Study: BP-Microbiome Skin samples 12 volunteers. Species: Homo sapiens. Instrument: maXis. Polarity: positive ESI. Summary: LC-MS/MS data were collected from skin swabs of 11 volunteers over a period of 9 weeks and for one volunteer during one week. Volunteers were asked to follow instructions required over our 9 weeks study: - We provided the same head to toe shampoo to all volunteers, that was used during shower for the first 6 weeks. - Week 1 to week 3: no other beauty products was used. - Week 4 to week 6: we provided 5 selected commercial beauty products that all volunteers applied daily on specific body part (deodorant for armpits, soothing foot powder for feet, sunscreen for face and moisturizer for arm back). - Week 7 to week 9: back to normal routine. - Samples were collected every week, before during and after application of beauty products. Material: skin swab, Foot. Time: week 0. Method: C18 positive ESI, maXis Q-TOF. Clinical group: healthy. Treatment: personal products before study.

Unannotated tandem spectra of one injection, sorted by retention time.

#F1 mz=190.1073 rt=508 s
130.085 (100), 190.104 (87), 155.857 (33), 148.099 (32), 149.097 (30), 143.981 (26), 130.933 (24), 173.088 (24), 138.903 (23), 163.150 (23), 172.981 (19), 131.906 (3), 131.991 (3)

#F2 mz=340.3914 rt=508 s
340.392 (100), 311.984 (37), 137.128 (34), 194.860 (32), 199.222 (27), 112.118 (25), 268.202 (25), 325.169 (23), 307.311 (22), 325.308 (22), 298.313 (17), 182.055 (15), 217.077 (15), 337.000 (14), 278.253 (7), 336.719 (5)

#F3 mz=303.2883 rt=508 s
285.278 (100), 286.274 (38), 301.190 (34), 303.288 (34), 284.707 (32), 184.072 (30), 107.966 (30), 203.064 (29), 204.108 (29), 201.022 (27), 209.900 (25), 121.098 (25), 271.320 (23), 287.285 (23), 98.103 (22), 278.821 (22), 286.313 (21), 242.152 (20), 287.168 (19), 131.106 (17), 116.067 (13), 285.311 (12)

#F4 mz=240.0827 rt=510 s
172.097 (100), 240.084 (75), 180.080 (30), 90.974 (30), 87.041 (28), 102.944 (25), 82.946 (25), 158.076 (25), 159.113 (5), 214.772 (5)

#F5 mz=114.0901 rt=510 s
114.091 (100), 83.071 (11)

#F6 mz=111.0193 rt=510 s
100.015 (100), 97.011 (75), 88.003 (65), 107.082 (62), 111.020 (60), 98.011 (56), 100.957 (56), 101.005 (55), 109.016 (53), 102.995 (33), 95.961 (24), 86.958 (15), 88.081 (11)

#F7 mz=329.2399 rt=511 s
286.276 (100), 329.239 (96), 313.302 (86), 90.974 (64), 225.218 (64), 295.190 (62), 274.104 (61), 300.125 (61), 290.824 (58), 271.123 (56), 115.056 (55), 269.036 (51), 327.287 (51), 206.195 (48), 272.156 (47), 145.100 (36), 263.283 (31)

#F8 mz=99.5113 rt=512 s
89.000 (100), 97.010 (65)

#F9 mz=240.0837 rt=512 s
172.097 (100), 158.083 (76), 173.101 (48), 220.096 (30), 113.133 (28), 144.096 (28), 87.042 (25), 115.960 (25), 200.121 (23), 238.113 (22), 223.064 (21), 95.083 (19), 156.986 (19), 240.080 (19), 211.117 (18), 195.138 (16), 196.125 (14), 225.284 (12), 206.235 (10)

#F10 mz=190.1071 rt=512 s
190.105 (100), 130.085 (96), 156.066 (32), 136.958 (31), 149.065 (31), 106.082 (30), 87.048 (25), 116.067 (20), 148.084 (17), 154.933 (17)

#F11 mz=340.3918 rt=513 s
340.391 (100), 137.072 (30), 183.075 (28), 204.899 (28), 284.301 (27), 301.139 (24), 199.123 (23), 213.141 (22), 338.063 (21), 275.161 (15), 294.879 (11)

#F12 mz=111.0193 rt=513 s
97.007 (100), 100.011 (70), 106.013 (66), 101.010 (63), 98.007 (60), 109.018 (50), 99.021 (41), 111.018 (23), 100.973 (16)

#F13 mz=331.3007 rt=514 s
162.920 (100), 268.023 (97), 131.090 (84), 311.324 (80), 94.074 (74), 176.133 (71), 127.097 (68), 129.074 (67), 206.178 (63), 271.081 (62), 249.127 (60), 299.065 (60), 163.087 (56), 190.909 (56), 329.186 (56), 185.068 (55), 241.190 (54), 91.050 (53), 128.948 (53), 308.078 (53), 329.231 (53), 117.072 (51)

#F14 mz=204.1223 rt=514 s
204.125 (100), 95.085 (51), 135.124 (39), 166.050 (36), 180.973 (34), 163.094 (30), 188.091 (28), 130.086 (24)

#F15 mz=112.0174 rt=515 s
97.008 (100), 83.062 (72), 100.011 (62), 101.013 (55), 79.019 (44), 109.018 (36), 95.058 (32), 102.085 (27)

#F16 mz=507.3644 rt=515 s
507.362 (100), 381.329 (59), 229.143 (34), 89.059 (32), 347.125 (29), 439.791 (28), 387.738 (28), 505.350 (25), 170.050 (25), 251.135 (25), 505.320 (24), 113.086 (22), 491.026 (21), 153.063 (21), 199.129 (21), 503.893 (19), 423.004 (17), 306.903 (16), 333.306 (15), 226.952 (14), 441.335 (14), 442.865 (14)

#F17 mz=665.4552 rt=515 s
665.464 (100), 227.231 (44), 302.824 (41), 278.698 (38), 195.104 (37), 413.179 (37), 663.473 (37), 341.206 (36), 312.297 (35), 483.378 (35), 267.151 (34), 429.163 (34), 247.204 (34), 255.214 (33), 323.228 (33), 570.832 (33), 315.915 (32), 662.506 (32), 521.378 (31), 482.888 (31), 409.225 (30), 491.369 (30)

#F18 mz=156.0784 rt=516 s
156.080 (100), 110.096 (5)

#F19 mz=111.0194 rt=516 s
111.018 (100), 106.016 (54), 97.008 (44), 98.007 (27), 101.109 (19), 88.007 (14), 100.015 (5)

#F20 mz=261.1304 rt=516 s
261.131 (100), 80.946 (23), 177.105 (21), 188.080 (21), 201.100 (19), 136.073 (18), 233.901 (14)

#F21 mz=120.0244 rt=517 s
100.959 (100), 116.971 (66)

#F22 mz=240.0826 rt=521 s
172.098 (100), 123.136 (24), 205.990 (21), 180.064 (20), 163.003 (18), 173.099 (18), 182.995 (18), 123.117 (15), 142.169 (13), 224.000 (12), 222.103 (11), 237.938 (9), 158.087 (8)

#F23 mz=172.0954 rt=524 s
172.093 (100), 87.044 (52), 154.063 (32), 116.968 (26), 153.935 (24), 109.024 (23), 139.985 (19), 138.980 (18), 148.995 (17)

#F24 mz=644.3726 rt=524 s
254.099 (100), 391.303 (35), 172.094 (33), 301.144 (31), 384.855 (30), 299.234 (28), 377.222 (28), 85.063 (27), 296.335 (27), 642.663 (27), 274.931 (26), 583.790 (26), 642.383 (26), 642.430 (26), 277.932 (26), 432.299 (26), 542.898 (26), 115.112 (25), 388.239 (25), 274.193 (24), 469.015 (24), 173.099 (23)

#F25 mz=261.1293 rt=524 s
186.110 (100), 120.083 (92), 201.100 (76), 207.104 (76), 183.099 (75)

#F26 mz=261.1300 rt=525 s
261.130 (100), 135.004 (26), 184.893 (25), 172.979 (21), 215.081 (20), 101.057 (17), 179.113 (17), 162.088 (14), 192.917 (12), 186.108 (10), 109.064 (9), 226.270 (6), 218.095 (5)

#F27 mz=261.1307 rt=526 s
261.130 (100), 186.110 (42), 200.123 (36), 196.097 (27), 209.232 (22), 172.098 (21), 184.096 (21), 235.153 (20), 206.084 (18), 238.880 (18), 160.943 (17), 259.116 (17), 162.103 (16), 177.126 (16), 192.958 (16), 188.031 (14)

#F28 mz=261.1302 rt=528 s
261.129 (100), 113.139 (20), 246.127 (19), 171.114 (19), 165.139 (17), 201.081 (15), 242.130 (15), 204.108 (14), 172.098 (13), 201.137 (11), 141.050 (9), 209.071 (8), 163.122 (5)

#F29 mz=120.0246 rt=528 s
89.002 (100), 115.960 (56)

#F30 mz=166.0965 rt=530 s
166.094 (100), 124.089 (64), 125.073 (46), 126.075 (26), 88.048 (21), 150.111 (20), 80.945 (15), 108.005 (15), 136.826 (15), 150.050 (13), 131.959 (11)

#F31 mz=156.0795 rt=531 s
156.081 (100), 119.092 (46), 108.045 (43), 114.090 (38), 101.065 (38), 115.962 (36), 139.088 (32)

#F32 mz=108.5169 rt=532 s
99.509 (100), 108.518 (71)

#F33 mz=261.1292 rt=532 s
261.131 (100), 158.081 (21), 228.176 (17), 126.054 (16), 138.101 (14), 259.208 (13), 232.169 (11), 243.189 (10), 160.007 (2)

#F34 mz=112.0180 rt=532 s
97.008 (100), 107.012 (62), 98.007 (55), 109.016 (52), 100.013 (51), 101.007 (45), 86.943 (44), 110.017 (40), 101.888 (18)

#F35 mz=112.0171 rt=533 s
97.006 (100), 100.012 (100), 110.017 (91), 109.016 (82), 100.953 (41), 100.852 (25), 110.000 (17)

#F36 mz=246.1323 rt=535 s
172.098 (100), 101.057 (88), 186.115 (52), 227.189 (50), 124.082 (49), 204.120 (44), 229.147 (43), 175.943 (41), 107.970 (37), 165.109 (37), 187.116 (31), 201.165 (17), 213.141 (5)

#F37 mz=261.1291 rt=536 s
261.130 (100), 199.929 (18), 204.108 (14), 177.113 (14), 186.114 (13), 245.127 (13), 90.972 (12), 178.154 (12), 220.101 (12), 211.129 (11), 90.038 (11), 218.136 (9), 216.126 (5)

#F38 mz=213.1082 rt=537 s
213.110 (100), 195.120 (97), 149.015 (82), 170.125 (65), 134.077 (57), 160.100 (53), 196.089 (52), 194.966 (47), 130.084 (45), 153.935 (35), 151.080 (14), 153.142 (9)

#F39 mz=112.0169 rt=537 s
98.005 (100), 109.016 (91), 100.009 (82), 101.057 (82), 89.003 (79), 100.947 (56)

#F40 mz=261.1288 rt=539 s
261.131 (100), 187.118 (26), 218.109 (26), 175.150 (22), 203.118 (18), 162.025 (17), 160.107 (17), 194.006 (16), 95.050 (16), 101.057 (15), 210.874 (14), 186.108 (14)

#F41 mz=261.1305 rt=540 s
261.130 (100), 87.045 (25), 202.142 (20), 177.100 (18), 186.111 (17), 233.133 (15), 245.190 (15), 217.101 (14), 183.108 (14), 175.029 (13), 104.142 (13), 167.107 (12), 184.096 (12), 183.086 (11), 219.135 (11), 184.882 (11), 200.092 (10), 203.124 (10), 230.750 (10), 235.058 (9), 163.994 (7)

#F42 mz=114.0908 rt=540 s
114.092 (100), 97.905 (12)

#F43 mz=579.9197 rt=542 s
81.030 (100), 214.156 (63), 101.093 (62), 117.091 (52), 243.189 (45), 173.151 (43), 174.153 (39), 349.258 (36), 409.169 (36), 577.473 (36), 578.400 (34), 487.223 (34), 541.325 (33), 497.869 (32), 115.112 (32), 187.056 (32), 277.276 (32), 324.896 (31), 270.721 (30), 437.302 (30), 536.231 (30), 427.300 (29)

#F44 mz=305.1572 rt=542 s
305.155 (100), 245.124 (24), 281.906 (22), 257.145 (19), 282.057 (19), 102.902 (19), 286.118 (18), 301.964 (18), 233.091 (15), 221.182 (14), 265.892 (14), 303.223 (12)

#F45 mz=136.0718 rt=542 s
136.071 (100), 109.074 (58)

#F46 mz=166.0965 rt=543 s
124.088 (100), 166.095 (96), 148.085 (46), 149.090 (24), 125.070 (21), 152.972 (19), 143.872 (18), 117.087 (17), 80.943 (16), 107.057 (15), 136.036 (12), 138.105 (6)

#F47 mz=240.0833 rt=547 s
240.082 (100), 172.096 (71), 158.078 (61), 86.071 (37), 145.107 (32), 133.089 (32), 163.900 (30), 214.103 (28), 82.944 (26), 180.057 (25), 159.090 (24), 173.095 (24), 90.976 (23), 195.121 (18)

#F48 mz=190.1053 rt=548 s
190.108 (100), 130.085 (85), 87.046 (29), 119.991 (29), 174.084 (27), 163.089 (20), 147.951 (20), 148.092 (20), 150.116 (19), 90.970 (7)

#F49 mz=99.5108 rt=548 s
88.005 (100), 80.936 (98), 97.006 (82)

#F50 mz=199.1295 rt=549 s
199.131 (100), 80.946 (53), 179.979 (44), 181.980 (42), 158.146 (41), 137.963 (40), 156.986 (35), 90.091 (28), 153.977 (26), 101.061 (25), 140.904 (24), 120.085 (21), 185.848 (9), 140.994 (4)

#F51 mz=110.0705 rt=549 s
110.074 (100), 107.059 (21)

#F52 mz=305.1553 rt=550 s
305.157 (100), 97.976 (43), 289.165 (35), 241.153 (34), 239.105 (31), 263.125 (31), 216.115 (30), 239.877 (29), 242.935 (29), 303.143 (29), 172.088 (27), 303.209 (27), 303.108 (26), 245.168 (25), 107.966 (25), 282.895 (24), 158.967 (23), 249.140 (23), 171.984 (23), 245.034 (21), 80.959 (20), 271.153 (18)

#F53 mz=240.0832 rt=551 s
172.096 (100), 240.083 (92), 173.100 (51), 133.101 (27), 224.074 (26), 170.961 (22), 90.976 (20), 115.076 (19), 167.138 (19), 158.083 (18), 106.064 (17), 221.191 (16), 87.040 (16)

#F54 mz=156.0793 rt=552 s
156.080 (100), 137.872 (34), 116.106 (31), 112.957 (30), 138.112 (30), 138.049 (27)

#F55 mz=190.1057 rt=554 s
190.104 (100), 130.089 (37), 87.044 (25), 106.086 (19), 133.971 (19), 123.972 (18), 179.902 (18), 183.975 (17), 174.089 (14), 120.958 (13)

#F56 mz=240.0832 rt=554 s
172.095 (100), 240.085 (75), 196.078 (24), 159.085 (23), 87.040 (20), 158.075 (20), 177.110 (19), 90.974 (18), 191.003 (14), 174.099 (7), 172.177 (5), 172.054 (5)

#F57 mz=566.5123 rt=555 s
566.504 (100), 280.262 (90), 294.289 (77), 337.109 (75), 112.078 (65), 262.253 (62), 349.229 (58), 549.503 (58), 124.085 (58), 252.269 (57), 281.283 (55), 263.228 (54), 264.271 (53), 276.869 (52), 298.341 (52), 546.434 (51), 181.195 (50), 276.281 (50), 324.309 (50), 300.305 (49), 564.611 (48), 295.265 (47)

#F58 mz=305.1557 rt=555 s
305.152 (100), 263.899 (24), 170.927 (23), 283.176 (22), 113.057 (21), 235.885 (19), 238.914 (18), 303.139 (18), 90.975 (17), 242.854 (17), 194.957 (16), 303.184 (15), 240.080 (14), 238.079 (14), 262.831 (14), 268.951 (13), 114.954 (12), 303.229 (12), 249.140 (9), 203.031 (9), 261.091 (8), 303.067 (6)

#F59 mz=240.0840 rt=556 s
172.096 (100), 240.081 (83), 158.085 (80), 82.949 (49), 172.124 (48), 208.075 (44), 196.133 (42), 170.961 (41), 173.099 (41), 174.104 (37), 123.939 (36), 90.976 (30), 184.207 (28), 139.083 (23)

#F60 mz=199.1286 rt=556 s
199.128 (100), 139.086 (25), 184.096 (24), 107.055 (23), 160.082 (23), 185.077 (23), 155.979 (21), 124.939 (18), 145.973 (18), 183.172 (17), 177.995 (16)

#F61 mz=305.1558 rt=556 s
305.158 (100), 113.063 (53), 162.901 (31), 303.164 (23), 148.002 (22), 186.125 (21), 244.819 (20), 258.885 (20), 211.051 (18), 250.897 (18)

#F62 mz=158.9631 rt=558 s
90.977 (100), 145.083 (29), 158.962 (18), 116.971 (14), 94.980 (3)

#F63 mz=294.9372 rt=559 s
90.975 (100), 226.952 (86), 181.047 (54), 237.108 (50), 167.923 (47), 254.135 (35), 293.280 (34), 277.170 (28), 206.133 (27), 158.962 (26), 248.131 (9)
